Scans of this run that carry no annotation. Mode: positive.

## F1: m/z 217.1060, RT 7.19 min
| m/z | rel. int. |
|---|---|
| 217.104 | 999 |
| 151.939 | 223 |
| 193.006 | 153 |
| 192.987 | 143 |
| 195.017 | 111 |
| 197.999 | 111 |
| 150.975 | 99 |
| 174.981 | 99 |
| 174.957 | 95 |
| 175.060 | 95 |
| 183.136 | 89 |
| 111.081 | 86 |
| 191.997 | 80 |
| 210.956 | 76 |
| 212.918 | 76 |
| 139.113 | 67 |
| 188.952 | 67 |
| 191.024 | 64 |
| 173.987 | 57 |
| 159.920 | 35 |

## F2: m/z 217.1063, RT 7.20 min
| m/z | rel. int. |
|---|---|
| 217.108 | 999 |
| 151.939 | 284 |
| 174.956 | 207 |
| 84.961 | 77 |
| 201.002 | 75 |
| 128.953 | 72 |
| 149.010 | 72 |
| 148.022 | 69 |
| 197.096 | 69 |
| 185.951 | 66 |
| 169.948 | 63 |
| 174.978 | 63 |
| 129.950 | 57 |
| 177.990 | 57 |
| 132.961 | 55 |
| 192.976 | 55 |
| 195.049 | 55 |
| 214.924 | 55 |
| 158.930 | 52 |
| 142.963 | 46 |
| 181.126 | 43 |
| 192.950 | 43 |

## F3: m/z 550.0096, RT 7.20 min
| m/z | rel. int. |
|---|---|
| 526.992 | 999 |
| 538.498 | 245 |
| 527.490 | 150 |
| 115.959 | 139 |
| 527.996 | 108 |
| 247.956 | 74 |
| 525.041 | 64 |
| 517.994 | 61 |
| 526.019 | 59 |
| 528.469 | 57 |
| 288.818 | 52 |
| 301.293 | 48 |
| 339.886 | 40 |
| 453.958 | 40 |
| 510.905 | 40 |
| 528.994 | 40 |
| 536.999 | 40 |
| 238.964 | 38 |
| 320.991 | 38 |
| 328.966 | 38 |
| 356.218 | 38 |
| 470.980 | 38 |

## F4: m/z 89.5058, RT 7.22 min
| m/z | rel. int. |
|---|---|
| 87.003 | 999 |
| 77.998 | 55 |
| 86.007 | 49 |

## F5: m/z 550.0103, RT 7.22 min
| m/z | rel. int. |
|---|---|
| 527.000 | 999 |
| 115.961 | 252 |
| 527.499 | 198 |
| 538.503 | 167 |
| 133.968 | 163 |
| 526.508 | 127 |
| 243.949 | 97 |
| 135.005 | 94 |
| 527.993 | 94 |
| 503.873 | 80 |
| 506.098 | 78 |
| 506.932 | 78 |
| 272.976 | 75 |
| 435.661 | 75 |
| 250.911 | 73 |
| 527.110 | 73 |
| 234.293 | 71 |
| 410.047 | 71 |
| 519.712 | 71 |
| 363.917 | 68 |
| 460.362 | 68 |
| 277.139 | 66 |

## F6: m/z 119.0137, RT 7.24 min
| m/z | rel. int. |
|---|---|
| 113.966 | 999 |
| 98.953 | 731 |
| 117.012 | 522 |
| 94.014 | 492 |
| 108.013 | 447 |
| 104.940 | 403 |
| 95.938 | 373 |
| 94.940 | 358 |
| 80.935 | 298 |

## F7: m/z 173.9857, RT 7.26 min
| m/z | rel. int. |
|---|---|
| 149.939 | 999 |
| 131.928 | 837 |
| 173.989 | 695 |
| 150.012 | 546 |
| 151.937 | 465 |
| 149.980 | 304 |
| 133.934 | 298 |
| 105.033 | 242 |
| 155.975 | 236 |
| 160.977 | 236 |
| 158.083 | 223 |
| 148.978 | 198 |
| 125.963 | 192 |
| 150.974 | 192 |
| 132.953 | 186 |
| 140.087 | 167 |
| 147.971 | 167 |
| 167.997 | 167 |
| 133.913 | 161 |
| 138.970 | 155 |
| 85.073 | 149 |
| 97.097 | 136 |

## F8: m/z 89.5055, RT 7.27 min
| m/z | rel. int. |
|---|---|
| 87.003 | 999 |
| 86.005 | 71 |
| 77.998 | 42 |
| 82.995 | 20 |

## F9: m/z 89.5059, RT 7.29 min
| m/z | rel. int. |
|---|---|
| 87.003 | 999 |
| 86.005 | 49 |
| 77.996 | 43 |
| 82.994 | 38 |
| 77.000 | 22 |

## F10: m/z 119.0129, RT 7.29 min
| m/z | rel. int. |
|---|---|
| 119.014 | 999 |
| 108.011 | 981 |
| 80.939 | 870 |
| 111.968 | 721 |
| 114.952 | 592 |
| 96.009 | 518 |
| 97.953 | 518 |
| 116.016 | 500 |
| 113.965 | 407 |
| 90.902 | 315 |
| 99.949 | 296 |
| 104.938 | 259 |

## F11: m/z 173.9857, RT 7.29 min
| m/z | rel. int. |
|---|---|
| 149.939 | 999 |
| 131.931 | 858 |
| 173.986 | 666 |
| 133.925 | 493 |
| 149.997 | 474 |
| 155.973 | 468 |
| 150.981 | 461 |
| 132.004 | 397 |
| 167.973 | 314 |
| 157.120 | 301 |
| 167.953 | 288 |
| 132.958 | 282 |
| 150.955 | 269 |
| 151.939 | 237 |
| 157.931 | 205 |
| 85.026 | 199 |
| 97.096 | 199 |
| 130.001 | 199 |
| 159.979 | 199 |
| 156.976 | 186 |
| 157.967 | 179 |
| 148.019 | 173 |

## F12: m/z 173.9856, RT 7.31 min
| m/z | rel. int. |
|---|---|
| 173.989 | 999 |
| 149.942 | 838 |
| 150.014 | 732 |
| 90.901 | 633 |
| 131.928 | 602 |
| 132.005 | 587 |
| 151.936 | 526 |
| 132.964 | 480 |
| 133.930 | 480 |
| 149.976 | 335 |
| 134.987 | 267 |
| 151.968 | 252 |
| 84.957 | 236 |
| 85.065 | 236 |
| 122.029 | 229 |
| 150.964 | 229 |
| 150.983 | 221 |
| 125.968 | 213 |
| 97.971 | 198 |
| 157.124 | 198 |
| 167.952 | 198 |
| 164.984 | 183 |

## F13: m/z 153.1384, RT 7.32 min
| m/z | rel. int. |
|---|---|
| 153.139 | 999 |
| 107.958 | 196 |
| 109.960 | 129 |
| 131.972 | 118 |
| 113.958 | 100 |
| 135.100 | 73 |
| 108.958 | 41 |
| 148.975 | 37 |
| 142.965 | 33 |
| 134.952 | 31 |
| 133.925 | 27 |
| 127.982 | 27 |
| 129.979 | 27 |
| 130.934 | 25 |
| 124.114 | 24 |
| 135.078 | 24 |
| 83.056 | 23 |
| 129.028 | 22 |
| 111.963 | 21 |
| 125.099 | 21 |
| 130.959 | 21 |
| 133.958 | 21 |

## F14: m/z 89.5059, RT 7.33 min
| m/z | rel. int. |
|---|---|
| 87.003 | 999 |
| 86.006 | 105 |
| 77.997 | 46 |

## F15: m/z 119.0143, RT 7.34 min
| m/z | rel. int. |
|---|---|
| 108.015 | 999 |
| 119.014 | 554 |
| 114.970 | 405 |
| 85.945 | 257 |
| 94.942 | 237 |
| 100.039 | 237 |
| 100.107 | 237 |
| 80.937 | 218 |
| 98.947 | 218 |
| 108.914 | 158 |
| 83.049 | 139 |

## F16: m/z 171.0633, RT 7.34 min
| m/z | rel. int. |
|---|---|
| 171.063 | 999 |
| 131.929 | 535 |
| 148.977 | 263 |
| 158.974 | 241 |
| 148.018 | 201 |
| 153.953 | 196 |
| 129.990 | 156 |
| 130.980 | 134 |
| 152.946 | 112 |
| 147.987 | 107 |
| 90.947 | 103 |
| 149.936 | 103 |
| 153.931 | 103 |
| 164.981 | 103 |
| 84.957 | 98 |
| 132.005 | 94 |
| 167.009 | 94 |
| 153.014 | 89 |
| 165.009 | 85 |
| 134.166 | 76 |
| 150.008 | 76 |
| 165.976 | 76 |

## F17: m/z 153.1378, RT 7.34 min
| m/z | rel. int. |
|---|---|
| 153.139 | 999 |
| 108.960 | 178 |
| 107.958 | 135 |
| 135.102 | 118 |
| 130.023 | 115 |
| 144.073 | 100 |
| 146.988 | 100 |
| 116.952 | 98 |
| 130.959 | 89 |
| 111.967 | 80 |
| 111.948 | 69 |
| 113.957 | 69 |
| 115.965 | 66 |
| 129.974 | 66 |
| 109.954 | 63 |
| 92.898 | 57 |
| 125.964 | 55 |
| 131.977 | 55 |

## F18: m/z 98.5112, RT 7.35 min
| m/z | rel. int. |
|---|---|
| 96.009 | 999 |
| 87.003 | 910 |
| 77.997 | 152 |
| 95.010 | 73 |
| 86.006 | 50 |
| 82.995 | 41 |
| 87.081 | 27 |
| 90.954 | 23 |

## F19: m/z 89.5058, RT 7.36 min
| m/z | rel. int. |
|---|---|
| 87.003 | 999 |
| 77.997 | 83 |
| 86.007 | 41 |
| 82.997 | 38 |

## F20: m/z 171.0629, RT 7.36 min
| m/z | rel. int. |
|---|---|
| 171.063 | 999 |
| 148.976 | 252 |
| 130.006 | 235 |
| 148.015 | 188 |
| 150.013 | 174 |
| 131.933 | 167 |
| 149.939 | 146 |
| 158.996 | 124 |
| 131.011 | 117 |
| 150.979 | 114 |
| 167.943 | 110 |
| 149.860 | 103 |
| 146.959 | 100 |
| 109.956 | 92 |
| 111.051 | 89 |
| 167.011 | 89 |
| 147.991 | 85 |
| 152.951 | 85 |
| 107.957 | 82 |
| 106.989 | 78 |
| 131.967 | 78 |
| 127.966 | 75 |

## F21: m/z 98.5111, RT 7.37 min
| m/z | rel. int. |
|---|---|
| 87.003 | 999 |
| 96.009 | 709 |
| 77.997 | 170 |
| 95.012 | 92 |
| 86.003 | 92 |
| 77.002 | 40 |
| 88.947 | 22 |

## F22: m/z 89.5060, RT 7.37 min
| m/z | rel. int. |
|---|---|
| 87.003 | 999 |
| 86.008 | 96 |
| 77.998 | 79 |
| 82.997 | 22 |

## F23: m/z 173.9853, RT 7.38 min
| m/z | rel. int. |
|---|---|
| 149.942 | 999 |
| 131.928 | 875 |
| 150.015 | 731 |
| 173.985 | 527 |
| 151.935 | 378 |
| 155.972 | 348 |
| 132.004 | 278 |
| 149.972 | 244 |
| 150.973 | 219 |
| 157.130 | 194 |
| 133.932 | 184 |
| 125.963 | 174 |
| 132.959 | 169 |
| 132.933 | 164 |
| 159.106 | 149 |
| 159.978 | 149 |
| 130.103 | 134 |
| 90.902 | 129 |
| 167.949 | 129 |
| 152.978 | 124 |
| 126.968 | 119 |
| 146.121 | 114 |

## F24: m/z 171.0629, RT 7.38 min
| m/z | rel. int. |
|---|---|
| 171.063 | 999 |
| 131.931 | 390 |
| 148.020 | 317 |
| 148.975 | 230 |
| 149.940 | 185 |
| 147.945 | 160 |
| 153.094 | 146 |
| 130.088 | 136 |
| 128.987 | 129 |
| 130.010 | 129 |
| 132.004 | 129 |
| 127.118 | 115 |
| 130.989 | 115 |
| 143.976 | 104 |
| 121.000 | 97 |
| 108.962 | 90 |
| 116.924 | 87 |
| 129.933 | 80 |
| 78.996 | 77 |
| 138.938 | 77 |
| 139.018 | 77 |
| 152.966 | 73 |

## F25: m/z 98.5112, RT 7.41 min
| m/z | rel. int. |
|---|---|
| 87.003 | 999 |
| 96.008 | 706 |
| 77.998 | 67 |
| 97.011 | 61 |
| 95.013 | 51 |
| 86.004 | 47 |
| 88.006 | 30 |
| 87.103 | 25 |

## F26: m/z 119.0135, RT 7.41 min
| m/z | rel. int. |
|---|---|
| 119.016 | 999 |
| 106.020 | 494 |
| 107.018 | 457 |
| 108.011 | 433 |
| 89.960 | 385 |
| 108.039 | 373 |
| 98.948 | 349 |
| 113.952 | 217 |
| 100.076 | 205 |
| 76.929 | 193 |
| 114.968 | 132 |

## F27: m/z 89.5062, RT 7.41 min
| m/z | rel. int. |
|---|---|
| 87.003 | 999 |
| 86.006 | 82 |
| 77.997 | 44 |

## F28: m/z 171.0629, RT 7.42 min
| m/z | rel. int. |
|---|---|
| 171.063 | 999 |
| 148.979 | 364 |
| 130.008 | 350 |
| 104.040 | 304 |
| 148.021 | 268 |
| 137.964 | 146 |
| 109.986 | 108 |
| 150.008 | 105 |
| 147.944 | 97 |
| 88.013 | 86 |
| 139.017 | 83 |
| 149.007 | 77 |
| 149.951 | 77 |
| 125.988 | 75 |
| 143.996 | 75 |
| 144.108 | 69 |
| 153.948 | 69 |
| 134.965 | 61 |
| 158.973 | 61 |
| 130.084 | 44 |

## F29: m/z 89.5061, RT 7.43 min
| m/z | rel. int. |
|---|---|
| 87.003 | 999 |
| 77.997 | 79 |
| 86.006 | 54 |

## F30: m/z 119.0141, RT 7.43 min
| m/z | rel. int. |
|---|---|
| 108.016 | 999 |
| 94.942 | 317 |
| 99.947 | 304 |
| 90.901 | 202 |
| 105.996 | 196 |
| 107.017 | 182 |
| 98.947 | 169 |
| 114.959 | 169 |
| 116.952 | 128 |
| 90.944 | 108 |

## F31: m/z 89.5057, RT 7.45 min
| m/z | rel. int. |
|---|---|
| 87.003 | 999 |
| 77.998 | 124 |
| 86.006 | 83 |

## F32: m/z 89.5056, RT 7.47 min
| m/z | rel. int. |
|---|---|
| 87.003 | 999 |
| 77.997 | 82 |
| 86.008 | 31 |

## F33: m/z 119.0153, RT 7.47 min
| m/z | rel. int. |
|---|---|
| 94.942 | 999 |
| 119.015 | 723 |
| 105.965 | 362 |
| 108.007 | 327 |
| 113.962 | 276 |

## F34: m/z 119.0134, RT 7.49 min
| m/z | rel. int. |
|---|---|
| 116.040 | 999 |
| 113.960 | 911 |
| 77.939 | 777 |
| 94.010 | 755 |
| 103.942 | 644 |
| 108.934 | 577 |
| 88.952 | 422 |
| 98.944 | 400 |

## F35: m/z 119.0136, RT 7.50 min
| m/z | rel. int. |
|---|---|
| 90.897 | 999 |
| 98.950 | 929 |
| 107.943 | 430 |
| 90.944 | 416 |
| 113.964 | 416 |
| 108.015 | 319 |
| 117.008 | 319 |
| 101.051 | 305 |

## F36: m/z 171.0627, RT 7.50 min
| m/z | rel. int. |
|---|---|
| 171.064 | 999 |
| 148.018 | 424 |
| 148.975 | 323 |
| 151.949 | 260 |
| 167.952 | 260 |
| 130.008 | 245 |
| 121.009 | 218 |
| 107.960 | 183 |
| 131.934 | 136 |
| 126.973 | 124 |
| 125.963 | 113 |
| 130.930 | 109 |
| 132.002 | 109 |
| 147.976 | 109 |
| 149.936 | 101 |
| 116.990 | 86 |
| 153.947 | 86 |
| 88.967 | 66 |

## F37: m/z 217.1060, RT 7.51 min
| m/z | rel. int. |
|---|---|
| 217.102 | 999 |
| 133.928 | 175 |
| 193.047 | 141 |
| 173.984 | 134 |
| 88.045 | 110 |
| 127.958 | 103 |
| 155.973 | 103 |
| 156.982 | 100 |
| 95.081 | 96 |
| 214.975 | 96 |
| 150.966 | 93 |
| 165.037 | 89 |
| 167.084 | 89 |
| 169.953 | 86 |
| 101.016 | 82 |
| 175.961 | 82 |
| 196.999 | 82 |
| 198.148 | 82 |
| 153.148 | 79 |
| 192.965 | 79 |
| 151.936 | 72 |
| 144.958 | 69 |

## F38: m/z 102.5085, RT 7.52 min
| m/z | rel. int. |
|---|---|
| 88.022 | 999 |
| 97.027 | 385 |
| 79.017 | 205 |
| 100.007 | 159 |
| 91.004 | 53 |
| 100.032 | 53 |
| 96.134 | 46 |
| 99.987 | 42 |
| 90.997 | 31 |
| 98.865 | 20 |

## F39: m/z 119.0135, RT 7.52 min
| m/z | rel. int. |
|---|---|
| 108.014 | 999 |
| 119.016 | 574 |
| 98.950 | 316 |
| 88.037 | 287 |
| 113.961 | 208 |
| 108.944 | 198 |
| 104.938 | 129 |

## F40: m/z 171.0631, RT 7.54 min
| m/z | rel. int. |
|---|---|
| 171.062 | 999 |
| 148.979 | 425 |
| 148.024 | 366 |
| 149.941 | 362 |
| 90.904 | 199 |
| 131.930 | 199 |
| 107.957 | 190 |
| 169.076 | 185 |
| 130.008 | 136 |
| 132.004 | 136 |
| 131.976 | 127 |
| 144.095 | 122 |
| 147.946 | 122 |
| 165.984 | 122 |
| 88.911 | 118 |
| 125.972 | 118 |
| 151.945 | 118 |
| 78.993 | 113 |
| 113.013 | 113 |
| 127.109 | 104 |
| 130.047 | 104 |
| 153.952 | 95 |

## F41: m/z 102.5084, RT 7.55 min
| m/z | rel. int. |
|---|---|
| 97.028 | 999 |
| 88.023 | 579 |
| 79.016 | 496 |
| 100.006 | 274 |
| 91.000 | 166 |
| 92.998 | 131 |
| 81.996 | 127 |
| 78.921 | 75 |

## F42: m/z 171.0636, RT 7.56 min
| m/z | rel. int. |
|---|---|
| 171.062 | 999 |
| 148.975 | 353 |
| 131.930 | 275 |
| 130.085 | 157 |
| 148.022 | 157 |
| 148.955 | 121 |
| 153.948 | 107 |
| 129.099 | 96 |
| 155.029 | 96 |
| 84.959 | 78 |
| 141.032 | 78 |
| 150.017 | 78 |
| 129.972 | 75 |
| 107.962 | 68 |
| 112.074 | 68 |
| 158.976 | 68 |
| 167.011 | 68 |
| 130.009 | 64 |
| 106.978 | 61 |
| 121.007 | 61 |
| 147.991 | 57 |

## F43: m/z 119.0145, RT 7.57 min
| m/z | rel. int. |
|---|---|
| 88.949 | 999 |
| 90.932 | 974 |
| 98.954 | 949 |
| 108.013 | 899 |
| 111.967 | 874 |
| 94.012 | 824 |
| 89.963 | 799 |
| 80.937 | 774 |
| 102.013 | 724 |
| 107.011 | 599 |
| 116.025 | 599 |
| 113.963 | 574 |
| 77.939 | 549 |
| 85.943 | 500 |
| 116.969 | 500 |
| 90.906 | 474 |
| 112.984 | 450 |
| 100.073 | 400 |

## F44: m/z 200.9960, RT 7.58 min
| m/z | rel. int. |
|---|---|
| 177.979 | 999 |
| 159.972 | 714 |
| 159.949 | 605 |
| 150.976 | 529 |
| 87.031 | 437 |
| 131.974 | 369 |
| 158.967 | 353 |
| 176.967 | 353 |
| 169.097 | 344 |
| 115.976 | 336 |
| 160.964 | 327 |
| 155.979 | 311 |
| 118.943 | 302 |
| 156.113 | 277 |
| 198.960 | 269 |
| 143.109 | 252 |
| 156.983 | 243 |
| 194.974 | 235 |
| 133.992 | 227 |
| 154.961 | 227 |
| 137.950 | 218 |
| 124.967 | 210 |

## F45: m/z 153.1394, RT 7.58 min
| m/z | rel. int. |
|---|---|
| 153.141 | 999 |
| 113.963 | 156 |
| 91.021 | 100 |
| 150.986 | 87 |
| 134.059 | 77 |
| 113.037 | 74 |
| 98.976 | 71 |
| 130.962 | 69 |
| 125.963 | 61 |
| 97.061 | 58 |
| 107.958 | 53 |
| 131.963 | 42 |

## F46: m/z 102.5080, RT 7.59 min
| m/z | rel. int. |
|---|---|
| 88.022 | 999 |
| 99.005 | 353 |
| 97.027 | 335 |
| 91.025 | 123 |
| 91.998 | 105 |
| 79.018 | 90 |

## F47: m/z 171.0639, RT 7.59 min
| m/z | rel. int. |
|---|---|
| 171.065 | 999 |
| 149.943 | 473 |
| 132.004 | 431 |
| 129.932 | 284 |
| 148.975 | 273 |
| 158.972 | 226 |
| 131.979 | 216 |
| 120.997 | 189 |
| 148.016 | 184 |
| 130.084 | 152 |
| 107.955 | 147 |
| 116.990 | 131 |
| 126.900 | 126 |
| 126.921 | 126 |
| 131.929 | 126 |
| 127.969 | 110 |
| 165.983 | 105 |
| 130.010 | 100 |
| 152.929 | 95 |
| 84.957 | 89 |
| 152.045 | 89 |
| 154.988 | 89 |

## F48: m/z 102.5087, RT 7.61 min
| m/z | rel. int. |
|---|---|
| 88.022 | 999 |
| 97.028 | 711 |
| 79.018 | 364 |
| 91.002 | 123 |
| 88.085 | 69 |
| 91.026 | 60 |
| 100.008 | 58 |
| 99.972 | 54 |

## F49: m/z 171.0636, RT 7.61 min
| m/z | rel. int. |
|---|---|
| 171.061 | 999 |
| 148.020 | 599 |
| 131.928 | 331 |
| 149.945 | 258 |
| 148.976 | 254 |
| 150.019 | 228 |
| 151.950 | 224 |
| 128.951 | 198 |
| 130.008 | 172 |
| 147.974 | 172 |
| 160.039 | 146 |
| 147.086 | 134 |
| 110.057 | 129 |
| 146.958 | 125 |
| 160.989 | 125 |
| 83.958 | 116 |
| 109.956 | 116 |
| 155.976 | 108 |
| 167.021 | 108 |
| 158.971 | 103 |
| 149.021 | 95 |
| 110.999 | 69 |

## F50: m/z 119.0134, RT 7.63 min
| m/z | rel. int. |
|---|---|
| 108.012 | 999 |
| 91.052 | 371 |
| 113.963 | 342 |
| 80.936 | 285 |
| 108.943 | 257 |
| 96.007 | 171 |

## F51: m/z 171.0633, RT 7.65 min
| m/z | rel. int. |
|---|---|
| 171.064 | 999 |
| 148.976 | 203 |
| 148.018 | 186 |
| 107.958 | 161 |
| 121.008 | 130 |
| 149.003 | 119 |
| 110.967 | 105 |
| 130.007 | 103 |
| 150.015 | 103 |
| 153.946 | 103 |
| 114.974 | 97 |
| 140.968 | 94 |
| 132.001 | 92 |
| 167.969 | 72 |
| 81.067 | 69 |
| 86.020 | 69 |
| 126.958 | 69 |
| 90.903 | 67 |
| 111.083 | 67 |
| 125.963 | 58 |
| 130.085 | 55 |
| 146.974 | 55 |

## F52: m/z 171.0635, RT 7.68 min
| m/z | rel. int. |
|---|---|
| 171.062 | 999 |
| 148.973 | 275 |
| 150.014 | 208 |
| 131.931 | 201 |
| 107.959 | 198 |
| 148.019 | 191 |
| 143.023 | 127 |
| 116.986 | 124 |
| 125.969 | 117 |
| 88.909 | 111 |
| 165.958 | 111 |
| 117.003 | 104 |
| 167.019 | 101 |
| 109.991 | 94 |
| 125.090 | 90 |
| 125.953 | 90 |
| 88.013 | 87 |
| 131.087 | 87 |
| 149.960 | 87 |
| 129.987 | 77 |
| 144.110 | 77 |
| 143.946 | 74 |

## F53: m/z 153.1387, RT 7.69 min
| m/z | rel. int. |
|---|---|
| 153.138 | 999 |
| 113.963 | 227 |
| 107.957 | 157 |
| 111.967 | 135 |
| 126.964 | 94 |
| 133.924 | 68 |
| 143.996 | 63 |
| 108.962 | 60 |
| 140.928 | 53 |
| 148.972 | 51 |
| 131.970 | 46 |
| 95.083 | 39 |

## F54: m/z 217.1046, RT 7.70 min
| m/z | rel. int. |
|---|---|
| 217.106 | 999 |
| 151.937 | 151 |
| 133.928 | 148 |
| 192.994 | 141 |
| 173.986 | 95 |
| 155.970 | 83 |
| 150.972 | 80 |
| 192.966 | 75 |
| 176.986 | 70 |
| 214.056 | 63 |
| 155.017 | 61 |
| 119.061 | 51 |
| 128.971 | 51 |
| 181.121 | 51 |
| 131.988 | 39 |
| 166.979 | 39 |
| 194.952 | 39 |
| 196.990 | 39 |
| 134.968 | 36 |
| 143.018 | 29 |

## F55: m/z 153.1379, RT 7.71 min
| m/z | rel. int. |
|---|---|
| 153.139 | 999 |
| 109.958 | 264 |
| 107.957 | 167 |
| 135.101 | 103 |
| 143.981 | 88 |
| 100.982 | 79 |
| 109.990 | 79 |
| 130.964 | 79 |
| 93.067 | 76 |
| 100.943 | 76 |
| 97.099 | 73 |
| 117.020 | 64 |
| 129.984 | 61 |
| 139.962 | 55 |
| 83.928 | 52 |
| 131.974 | 52 |
| 133.927 | 42 |

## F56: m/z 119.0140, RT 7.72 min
| m/z | rel. int. |
|---|---|
| 108.016 | 999 |
| 119.013 | 879 |
| 107.019 | 773 |
| 113.963 | 639 |
| 99.007 | 520 |
| 111.963 | 520 |
| 76.929 | 453 |
| 98.950 | 426 |
| 82.064 | 306 |
| 117.013 | 306 |
| 90.938 | 253 |
| 108.935 | 226 |

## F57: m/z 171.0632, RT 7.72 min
| m/z | rel. int. |
|---|---|
| 171.064 | 999 |
| 149.939 | 257 |
| 148.019 | 213 |
| 148.977 | 194 |
| 130.003 | 144 |
| 130.087 | 116 |
| 139.026 | 106 |
| 150.022 | 106 |
| 125.953 | 97 |
| 169.044 | 97 |
| 107.957 | 94 |
| 146.067 | 91 |
| 165.038 | 88 |
| 126.971 | 85 |
| 128.950 | 78 |
| 129.934 | 75 |
| 131.963 | 75 |
| 167.956 | 72 |
| 110.104 | 69 |
| 128.931 | 69 |
| 146.952 | 60 |
| 151.927 | 60 |

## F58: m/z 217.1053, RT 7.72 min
| m/z | rel. int. |
|---|---|
| 217.106 | 999 |
| 133.930 | 182 |
| 173.984 | 177 |
| 192.967 | 148 |
| 193.006 | 125 |
| 206.088 | 122 |
| 169.952 | 113 |
| 133.963 | 98 |
| 201.153 | 98 |
| 174.954 | 93 |
| 143.997 | 87 |
| 157.126 | 87 |
| 176.977 | 84 |
| 175.954 | 81 |
| 159.972 | 72 |
| 201.834 | 70 |
| 160.975 | 67 |
| 161.131 | 67 |
| 200.978 | 67 |
| 151.937 | 64 |
| 191.900 | 64 |
| 139.112 | 61 |

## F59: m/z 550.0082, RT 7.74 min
| m/z | rel. int. |
|---|---|
| 526.998 | 999 |
| 527.497 | 257 |
| 525.995 | 134 |
| 115.959 | 118 |
| 133.972 | 77 |
| 175.990 | 76 |
| 527.992 | 74 |
| 257.936 | 70 |
| 535.536 | 70 |
| 519.110 | 69 |
| 470.986 | 67 |
| 538.500 | 67 |
| 337.167 | 62 |
| 411.311 | 62 |
| 401.921 | 60 |
| 445.394 | 60 |
| 243.058 | 58 |
| 274.822 | 58 |
| 119.957 | 56 |
| 268.106 | 56 |
| 455.320 | 55 |
| 249.911 | 53 |

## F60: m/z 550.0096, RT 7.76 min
| m/z | rel. int. |
|---|---|
| 526.995 | 999 |
| 527.999 | 106 |
| 527.508 | 82 |
| 528.495 | 80 |
| 133.969 | 76 |
| 405.816 | 73 |
| 247.935 | 65 |
| 249.937 | 63 |
| 475.392 | 62 |
| 526.489 | 60 |
| 495.392 | 58 |
| 115.959 | 57 |
| 525.332 | 55 |
| 452.936 | 54 |
| 471.498 | 54 |
| 307.028 | 52 |
| 389.934 | 52 |
| 527.732 | 52 |
| 300.927 | 51 |
| 413.991 | 51 |
| 504.747 | 51 |
| 539.498 | 51 |

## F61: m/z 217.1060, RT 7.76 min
| m/z | rel. int. |
|---|---|
| 217.105 | 999 |
| 151.940 | 200 |
| 133.927 | 185 |
| 192.894 | 118 |
| 182.995 | 114 |
| 204.112 | 103 |
| 130.996 | 100 |
| 155.066 | 100 |
| 182.114 | 100 |
| 188.995 | 100 |
| 115.955 | 96 |
| 198.900 | 96 |
| 153.936 | 75 |
| 158.973 | 75 |
| 201.020 | 75 |
| 85.100 | 68 |
| 130.974 | 68 |
| 151.006 | 68 |
| 177.007 | 68 |
| 195.019 | 68 |
| 161.931 | 64 |
| 132.954 | 61 |

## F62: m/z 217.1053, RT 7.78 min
| m/z | rel. int. |
|---|---|
| 217.106 | 999 |
| 133.924 | 261 |
| 176.986 | 188 |
| 143.101 | 160 |
| 155.977 | 149 |
| 174.954 | 132 |
| 172.113 | 104 |
| 203.110 | 81 |
| 192.960 | 76 |
| 203.957 | 76 |
| 173.991 | 73 |
| 175.985 | 73 |
| 151.936 | 70 |
| 131.977 | 65 |
| 160.970 | 65 |
| 175.962 | 65 |
| 193.005 | 65 |
| 215.127 | 65 |
| 114.956 | 62 |
| 110.959 | 59 |
| 195.017 | 59 |
| 173.964 | 56 |

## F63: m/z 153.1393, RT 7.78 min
| m/z | rel. int. |
|---|---|
| 153.138 | 999 |
| 135.108 | 113 |
| 131.974 | 78 |
| 107.965 | 72 |
| 113.071 | 65 |
| 128.969 | 65 |
| 109.958 | 63 |
| 111.963 | 61 |
| 118.065 | 57 |
| 133.928 | 57 |
| 113.962 | 54 |
| 134.019 | 54 |
| 126.974 | 52 |
| 125.964 | 50 |
| 134.953 | 48 |
| 89.055 | 46 |
| 135.078 | 44 |
| 108.956 | 37 |

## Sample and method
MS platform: maXis
Study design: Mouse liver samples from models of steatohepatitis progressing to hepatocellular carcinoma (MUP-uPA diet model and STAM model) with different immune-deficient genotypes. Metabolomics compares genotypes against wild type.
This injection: run type: blank
Title: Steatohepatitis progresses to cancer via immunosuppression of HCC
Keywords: HCC, NAFLD, NASH
